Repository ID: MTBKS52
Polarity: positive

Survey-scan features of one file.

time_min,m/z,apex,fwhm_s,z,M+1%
3.45,130.971,4.4e1,4,-,-
3.45,259.098,3.6e1,7,-,-
3.46,694.035,1.1e1,3,-,-
3.48,130.968,4.1e1,4,-,-
3.48,186.953,2.0e1,5,-,-
3.49,467.104,2.3e1,5,-,-
3.51,141.963,3.5e1,5,-,-
3.51,111.022,2.7e1,19,-,-
3.51,547.092,1.1e1,3,-,-
3.55,127.079,3.6e1,2,-,-
3.55,457.086,3.0e1,4,-,-
3.56,594.749,3.1e1,3,-,-
3.57,438.158,5.0e1,4,-,-
3.57,112.019,1.3e1,12,-,-
3.59,147.046,2.8e1,4,-,-
3.59,295.120,5.7e1,3,-,-
3.59,603.096,5.0e1,4,-,-
3.59,437.151,4.4e1,6,-,-
3.60,608.556,3.5e1,2,-,-
3.61,495.267,3.8e1,4,-,-
3.61,318.025,1.4e1,3,-,-
3.61,259.102,1.1e1,3,-,-
3.62,349.243,1.9e1,5,-,-
3.63,438.155,5.7e1,4,-,-
3.64,130.162,3.4e1,4,-,-
3.65,382.217,1.7e1,4,-,-
3.66,727.141,4.4e1,3,-,-
3.66,158.002,3.5e1,11,-,-
3.66,565.118,2.4e1,6,-,-
3.67,444.189,5.5e1,3,-,-
3.68,411.183,1.9e1,3,-,-
3.69,141.961,3.3e1,6,-,-
3.70,147.044,6.4e1,3,-,-
3.70,280.066,2.3e1,3,-,-
3.70,186.955,2.3e1,9,-,-
3.71,773.156,3.3e1,3,-,-
3.71,616.207,2.4e1,4,-,-
3.71,644.236,2.1e1,3,-,-
3.74,112.022,1.3e1,8,-,-
3.75,130.011,2.0e1,8,-,-
3.75,115.969,1.3e1,9,-,-
3.75,130.968,4.8e1,21,-,-
3.75,141.963,3.0e1,11,-,-
3.76,102.022,1.3e1,4,-,-
3.77,128.956,3.5e1,15,-,-
3.78,451.098,4.0e1,3,-,-
3.79,584.495,2.7e1,4,-,-
3.79,682.187,1.1e1,4,-,-
3.81,579.093,6.9e1,6,-,-
3.81,651.073,2.2e1,3,-,-
3.81,1162.179,4.4e1,2,-,-
3.81,177.057,2.4e1,3,-,-
3.81,111.022,2.1e1,9,-,-
3.83,130.971,3.9e1,5,-,-
3.84,728.152,4.2e1,4,-,-
3.84,158.002,3.5e1,9,-,-
3.86,608.057,7.2e1,2,-,-
3.86,1216.094,2.5e1,5,-,-
3.86,603.082,7.2e1,8,-,-
3.86,1162.188,6.6e1,2,-,-
3.86,338.533,3.2e1,6,-,-
3.86,128.952,3.0e1,7,-,-
3.87,1183.143,3.9e1,4,-,-
3.87,302.191,2.3e1,3,-,-
3.87,600.571,2.1e1,3,-,-
3.87,111.991,1.3e1,11,-,-
3.88,619.032,5.0e1,4,-,-
3.88,567.307,3.8e1,3,-,-
3.88,1198.101,3.4e1,3,-,-
3.88,1147.204,2.8e1,2,-,-
3.88,310.028,1.7e1,3,-,-
3.89,587.088,7.0e1,3,-,-
3.89,592.065,4.6e1,3,-,-
3.89,102.021,1.2e1,3,-,-
3.92,209.148,6.9e1,2,-,-
3.92,635.082,4.7e1,4,-,-
3.92,627.114,4.7e1,3,-,-
3.93,1276.112,6.1e1,3,-,-
3.93,611.696,4.7e1,2,-,-
3.93,1245.174,3.2e1,2,-,-
3.93,663.022,2.8e1,2,-,-
3.97,436.150,1.7e1,6,-,-
3.98,422.136,4.9e1,3,-,-
3.98,141.959,3.5e1,10,-,-
3.99,552.251,3.4e1,5,-,-
3.99,111.020,1.9e1,6,-,-
4.00,435.951,6.4e1,6,-,-
4.00,431.974,5.6e1,6,-,-
4.00,353.030,5.2e1,3,-,-
4.00,726.961,4.2e1,5,-,-
4.00,111.989,1.8e1,5,-,-
4.01,128.952,3.6e1,5,-,-
4.02,191.141,3.2e1,3,-,-
4.02,433.968,2.8e1,4,-,-
4.03,110.020,1.5e1,4,-,-
4.03,130.010,1.3e1,5,-,-
4.03,127.077,4.9e1,2,-,-
4.03,661.238,2.2e1,3,-,-
4.03,186.952,1.9e1,4,-,-
4.04,401.139,2.2e1,3,-,-
4.04,767.081,1.9e1,4,-,-
4.05,416.211,2.9e1,4,-,-
4.05,434.096,2.4e1,4,-,-
4.07,587.088,5.5e1,3,-,-
4.07,956.039,4.3e1,4,-,-
4.08,728.160,7.2e1,3,-,-
4.08,481.944,3.1e1,4,-,-
4.09,293.051,4.2e1,3,-,-
4.09,699.053,2.8e1,5,-,-
4.12,471.056,3.9e1,3,-,-
4.12,128.957,2.7e1,4,-,-
4.13,447.063,4.8e1,3,-,-
4.13,610.211,2.0e1,6,-,-
4.15,445.091,2.5e1,3,-,-
4.15,957.030,1.8e1,5,-,-
4.16,619.023,5.9e1,4,-,-
4.16,1694.286,5.6e1,2,-,-
4.16,568.929,3.4e1,3,-,-
4.16,1746.207,2.9e1,2,-,-
4.16,569.723,2.7e1,3,-,-
4.16,463.192,1.8e1,3,-,-
4.17,603.064,3.5e1,5,-,-
4.17,665.027,3.0e1,4,-,-
4.17,310.024,2.5e1,3,-,-
4.18,593.077,2.6e1,5,-,-
4.18,319.103,1.6e1,4,-,-
4.19,700.304,1.5e1,5,-,-
4.19,644.244,1.8e1,4,-,-
4.20,181.045,6.6e1,4,-,-
4.20,128.953,3.8e1,5,-,-
4.21,757.153,5.8e1,5,-,-
4.22,758.169,2.5e1,3,-,-
4.22,612.116,1.7e1,3,-,-
4.23,634.173,5.1e1,4,-,-
4.23,141.963,4.2e1,10,-,-
4.23,128.958,3.6e1,3,-,-
4.24,158.003,3.7e1,17,-,-
4.25,114.978,1.6e1,3,-,-
4.27,633.069,4.3e1,5,-,-
4.27,325.019,2.5e1,5,-,-
4.29,1189.206,7.0e1,3,-,-
4.30,596.364,7.3e1,4,-,-
4.30,1836.202,6.1e1,4,1,119
4.30,528.990,3.3e1,4,-,-
4.30,1228.166,2.0e1,3,-,-
4.30,737.082,1.5e1,4,-,-
4.30,128.957,3.0e1,3,-,-
4.31,169.983,1.1e1,4,-,-
4.34,113.967,5.1e1,7,-,-
4.35,579.120,2.2e1,4,-,-
4.36,110.022,1.2e1,10,-,-
4.36,115.973,1.2e1,5,-,-
4.37,111.024,2.5e1,4,-,-
4.37,130.010,1.5e1,5,-,-
4.37,518.170,1.4e1,4,-,-
4.38,395.074,5.9e1,3,-,-
4.38,337.042,5.3e1,5,-,-
4.38,567.127,3.0e1,3,-,-
4.39,779.118,6.1e1,2,-,-
4.39,105.036,5.9e1,3,-,-
4.39,755.120,5.0e1,3,-,-
4.40,811.047,6.5e1,3,-,-
4.40,617.301,1.9e1,3,-,-
4.41,1381.221,4.5e1,3,-,-
4.41,772.149,2.9e1,4,-,-
4.41,625.714,5.1e1,3,-,-
4.41,649.093,4.8e1,5,-,-
4.41,624.603,4.8e1,4,-,-
4.41,1413.251,3.3e1,3,-,-
4.41,664.058,2.4e1,3,-,-
4.41,1928.263,1.7e1,3,-,-
4.41,641.129,1.4e1,4,-,-
4.42,1412.228,5.2e1,2,-,-
4.42,1305.152,5.2e1,3,-,-
4.42,819.125,4.7e1,4,1,35
4.42,1250.238,3.7e1,2,-,-
4.42,786.149,2.7e1,4,-,-
4.42,341.028,1.3e1,3,-,-
4.44,219.095,6.4e1,2,-,-
4.44,559.009,3.7e1,4,-,-
4.44,663.086,3.7e1,3,-,-
4.45,536.169,1.7e1,6,-,-
4.46,565.121,3.2e1,3,-,-
4.46,155.035,1.4e1,2,-,-
4.46,600.216,1.5e1,4,-,-
4.47,202.086,3.4e1,2,-,-
4.49,737.020,5.1e1,3,-,-
4.49,110.020,1.4e1,6,-,-
4.49,102.014,1.3e1,5,-,-
4.50,484.212,3.1e1,2,-,-
4.51,130.968,5.2e1,8,-,-
4.51,128.953,4.2e1,7,-,-
4.52,515.204,2.4e1,3,-,-
4.52,360.197,2.1e1,5,-,-
4.52,374.210,5.2e1,3,-,-
4.52,141.961,3.6e1,10,-,-
4.53,682.080,4.6e1,4,-,-
4.53,778.011,2.5e1,3,-,-
4.54,309.047,4.7e1,3,-,-
4.55,319.065,2.4e1,3,-,-
